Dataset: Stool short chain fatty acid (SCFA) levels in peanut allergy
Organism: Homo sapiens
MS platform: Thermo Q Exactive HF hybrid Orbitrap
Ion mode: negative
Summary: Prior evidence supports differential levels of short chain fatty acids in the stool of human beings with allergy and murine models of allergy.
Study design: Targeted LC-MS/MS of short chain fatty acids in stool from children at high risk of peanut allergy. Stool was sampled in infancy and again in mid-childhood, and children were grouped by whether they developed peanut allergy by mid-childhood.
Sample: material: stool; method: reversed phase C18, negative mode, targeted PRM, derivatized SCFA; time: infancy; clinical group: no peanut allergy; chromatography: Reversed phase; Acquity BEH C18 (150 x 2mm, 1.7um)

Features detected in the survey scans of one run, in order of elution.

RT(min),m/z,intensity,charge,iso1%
10.78,157.872,5.8e3,-,-
10.78,356.115,4.0e3,-,-
10.79,315.181,4.5e3,-,-
10.79,321.174,4.1e3,-,-
10.79,160.915,3.9e3,-,-
10.79,297.062,1.2e4,-,-
10.79,382.131,8.2e3,-,-
10.79,325.081,7.2e3,-,-
10.79,345.207,4.9e3,-,-
10.79,369.128,4.0e3,-,-
10.80,171.831,6.6e3,-,-
10.81,286.912,5.0e3,-,-
10.82,330.959,1.3e4,-,-
10.82,314.152,4.6e3,-,-
10.82,159.893,4.4e3,-,-
10.82,332.956,4.1e3,-,-
10.83,454.850,4.2e3,-,-
10.83,166.926,4.1e3,-,-
10.83,323.150,4.1e3,-,-
10.83,341.196,3.8e3,-,-
10.83,171.831,5.9e3,-,-
10.83,375.182,4.1e3,-,-
10.83,222.899,4.0e3,-,-
10.83,271.925,3.9e3,-,-
10.83,297.244,1.0e4,-,-
10.83,235.990,7.6e3,-,-
10.83,482.205,7.1e3,-,-
10.83,325.288,7.0e3,-,-
10.83,388.859,4.4e3,-,-
10.84,254.906,4.0e3,-,-
10.84,483.333,1.7e4,1,33
10.84,157.872,5.2e3,-,-
10.84,341.143,4.2e3,-,-
10.84,175.887,3.8e3,-,-
10.84,328.167,3.8e3,-,-
10.85,449.151,5.4e3,-,-
10.85,325.079,6.1e3,-,-
10.85,254.892,4.9e3,-,-
10.85,465.102,4.5e3,-,-
10.85,173.118,4.2e3,-,-
10.85,379.922,3.9e3,-,-
10.86,359.871,4.0e3,-,-
10.86,324.172,4.0e3,-,-
10.86,327.859,3.9e3,-,-
10.86,273.924,3.7e3,-,-
10.87,343.080,8.5e3,-,-
10.87,235.863,5.7e3,-,-
10.87,325.083,4.5e3,-,-
10.87,179.892,4.0e3,-,-
10.87,183.913,3.8e3,-,-
10.88,307.080,2.2e4,1,16
10.88,350.061,1.9e4,-,-
10.88,366.875,4.2e3,-,-
10.88,168.836,3.8e3,-,-
10.88,187.133,1.3e4,-,-
10.88,351.124,1.2e4,-,-
10.88,362.173,6.0e3,-,-
10.89,419.112,5.6e3,-,-
10.89,322.893,4.6e3,-,-
10.89,355.862,3.9e3,-,-
10.89,214.879,3.8e3,-,-
10.89,305.119,7.9e3,-,-
10.90,297.062,7.8e3,-,-
10.90,464.277,6.7e3,-,-
10.90,271.192,5.8e3,-,-
10.90,356.229,5.3e3,-,-
10.90,324.140,4.2e3,-,-
10.91,171.831,5.6e3,-,-
10.91,157.871,4.9e3,-,-
10.91,375.845,3.7e3,-,-
10.92,392.127,3.9e3,-,-
10.92,482.205,7.3e3,-,-
10.92,325.081,6.9e3,-,-
10.92,407.151,4.7e3,-,-
10.93,369.138,3.7e3,-,-
10.93,481.043,4.1e3,-,-
10.94,265.142,2.1e4,-,-
10.94,413.159,1.6e4,1,23
10.95,333.137,4.4e3,-,-
10.95,312.836,4.0e3,-,-
10.95,235.098,5.5e3,-,-
10.95,333.130,5.2e3,-,-
10.95,481.146,3.8e3,-,-
